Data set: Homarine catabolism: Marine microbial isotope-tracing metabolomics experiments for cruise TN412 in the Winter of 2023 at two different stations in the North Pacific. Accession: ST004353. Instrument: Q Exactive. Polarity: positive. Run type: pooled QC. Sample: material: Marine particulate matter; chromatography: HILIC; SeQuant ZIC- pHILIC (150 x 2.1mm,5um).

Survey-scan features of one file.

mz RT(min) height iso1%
501.914 23.25 7.4e4 -
313.000 23.26 3.1e5 30
199.041 23.26 2.7e5 -
94.546 23.26 1.3e5 -
414.980 23.26 8.6e4 -
190.956 23.26 8.4e4 -
231.983 23.26 7.2e4 -
329.964 23.26 4.1e4 -
269.010 23.28 2.1e5 -
168.044 23.28 1.1e5 -
477.933 23.28 3.6e4 -
159.016 23.29 1.9e5 -
270.012 23.36 6.2e4 -
74.061 23.37 3.3e5 -
218.003 23.37 7.9e4 -
85.077 23.39 2.1e5 -
184.057 23.39 4.9e4 -
201.021 23.39 4.5e4 -
502.915 23.42 5.0e4 -
83.061 23.43 2.4e5 -
73.077 23.43 2.2e5 -
87.092 23.43 1.6e5 -
69.045 23.43 1.4e5 -
124.087 23.43 8.9e4 -
102.067 23.43 7.2e4 -
156.983 23.43 3.9e4 -
156.077 23.43 3.3e4 -
116.082 23.43 3.2e4 -
83.038 23.46 1.1e5 -
224.037 23.46 4.3e4 -
85.077 23.48 2.8e5 -
230.085 23.48 3.6e4 -
120.024 23.51 1.3e5 -
143.030 23.52 3.2e5 -
192.990 23.52 6.3e4 -
178.014 23.52 3.4e4 -
141.005 23.54 1.1e5 -
118.986 23.54 6.2e4 -
285.974 23.54 3.3e4 -
77.039 23.56 1.1e5 -
87.056 23.56 8.0e4 -
247.983 23.56 5.0e4 -
197.995 23.57 4.2e4 -
475.934 23.57 3.5e4 -
143.040 23.59 1.7e5 -
167.047 23.59 1.1e5 -
165.051 23.59 5.2e4 -
120.033 23.60 1.0e5 -
203.993 23.60 6.4e4 -
140.997 23.60 5.7e4 -
120.024 23.62 1.4e5 -
83.038 23.62 1.0e5 -
83.039 23.62 5.0e4 -
157.979 23.63 3.7e4 -
203.007 23.63 3.7e4 -
127.075 23.63 3.5e4 -
84.056 23.65 1.9e5 -
117.989 23.65 5.3e4 -
145.028 23.66 5.6e4 -
142.004 23.66 3.5e4 -
176.025 23.68 1.3e5 -
99.041 23.69 6.5e4 -
84.045 23.69 3.9e4 -
119.082 23.71 1.8e5 -
83.038 23.71 1.5e5 -
87.092 23.71 1.3e5 -
173.992 23.71 5.5e4 -
99.532 23.71 5.4e4 -
86.084 23.71 4.0e4 -
81.070 23.71 3.3e4 -
89.071 23.72 5.3e4 -
103.087 23.74 3.7e5 -
75.056 23.74 3.2e5 -
101.071 23.74 2.3e5 -
99.056 23.74 1.4e5 -
140.082 23.74 1.3e5 -
126.103 23.74 9.9e4 -
112.087 23.74 8.4e4 -
116.082 23.74 4.3e4 -
126.091 23.74 3.2e4 -
111.092 23.75 8.3e4 -
136.000 23.75 7.2e4 -
151.035 23.77 1.1e5 -
182.077 23.77 6.6e4 -
111.039 23.77 4.0e4 -
182.024 23.77 3.4e4 -
127.075 23.77 3.2e4 -
125.020 23.80 1.5e5 -
120.033 23.80 1.0e5 -
136.997 23.80 8.6e4 -
159.061 23.80 4.3e4 -
132.966 23.82 1.0e5 -
202.005 23.82 4.3e4 -
240.998 23.82 4.1e4 -
320.109 23.82 3.7e4 -
237.987 23.83 1.9e5 -
142.054 23.83 1.4e5 -
238.988 23.83 7.1e4 -
289.984 23.83 5.2e4 -
178.023 23.83 4.8e4 -
124.051 23.83 3.2e4 -
160.012 23.85 2.3e5 15
119.036 23.85 1.1e5 -
239.985 23.86 8.3e4 25
140.004 23.88 3.3e5 -
134.999 23.88 2.5e5 -
110.009 23.88 3.7e4 -
153.009 23.88 3.7e4 -
144.052 23.88 3.2e4 -
144.031 23.89 5.9e4 -
216.969 23.89 5.7e4 -
196.961 23.91 5.2e4 -
177.026 23.91 3.8e4 -
61.048 23.92 5.1e4 -
123.117 23.92 4.2e4 -
127.075 23.92 3.8e4 -
221.023 23.92 3.7e4 -
104.071 23.94 1.9e5 -
83.038 23.94 1.5e5 -
214.971 23.94 1.1e5 -
114.956 23.94 8.4e4 -
118.986 23.94 6.5e4 -
226.053 23.94 6.3e4 -
129.091 23.94 4.3e4 -
225.984 23.94 3.5e4 -
118.123 23.94 3.3e4 -
167.107 23.94 3.2e4 -
116.989 23.95 2.1e5 -
77.039 23.95 1.5e5 -
98.978 23.95 5.7e4 -
267.976 23.95 5.7e4 -
215.972 23.95 4.8e4 -
296.045 23.95 3.5e4 -
307.956 23.95 3.2e4 -
245.095 23.97 6.5e4 -
237.954 23.97 5.9e4 -
142.996 23.97 5.7e4 -
238.951 23.97 5.6e4 -
109.102 23.97 4.4e4 -
169.122 23.97 4.4e4 -
213.278 23.97 3.4e4 -
229.072 23.97 3.3e4 -
303.959 23.97 3.2e4 -
128.954 23.98 2.6e5 -
116.002 23.98 1.1e5 -
216.095 24.00 1.5e5 -
236.953 24.00 1.3e5 -
99.044 24.00 3.9e4 -
198.008 24.01 8.0e4 -
80.035 24.01 3.3e4 -
83.038 24.03 1.5e5 -
302.925 24.03 1.1e5 31
102.013 24.03 6.0e4 -
180.960 24.03 4.7e4 -
223.987 24.05 1.2e5 -
136.022 24.05 8.0e4 -
154.948 24.05 5.1e4 -
142.035 24.05 3.4e4 -
228.069 24.06 2.5e5 -
210.058 24.06 1.1e5 -
220.920 24.06 8.4e4 -
219.989 24.06 6.5e4 -
259.147 24.06 6.0e4 -
170.027 24.06 5.3e4 -
328.904 24.06 5.3e4 -
91.042 24.06 5.1e4 -
128.019 24.06 4.8e4 -
171.102 24.06 3.4e4 -
368.897 24.08 9.2e4 38
245.935 24.08 7.1e4 -
92.542 24.08 3.5e4 -
179.997 24.09 8.3e4 -
222.952 24.11 1.4e5 23
181.994 24.11 3.3e4 -
244.935 24.12 2.5e5 -
196.973 24.12 9.0e4 -
115.095 24.12 3.9e4 -
266.942 24.12 3.7e4 -
140.017 24.14 1.2e5 -
218.955 24.14 9.8e4 -
285.928 24.14 6.5e4 -
142.004 24.14 5.5e4 -
506.829 24.14 5.1e4 -
141.091 24.14 4.8e4 -
175.054 24.14 4.4e4 -
539.814 24.14 4.3e4 -
224.988 24.14 3.5e4 -
219.956 24.14 3.2e4 -
220.953 24.14 3.2e4 -
98.991 24.15 2.6e5 -
159.030 24.15 1.7e5 -
178.963 24.15 1.5e5 -
71.030 24.15 1.3e5 -
160.023 24.15 1.0e5 -
288.924 24.15 7.3e4 -
105.045 24.15 7.2e4 -
246.932 24.15 7.0e4 -
204.942 24.15 6.5e4 -
467.838 24.15 4.4e4 -
561.808 24.15 4.0e4 -
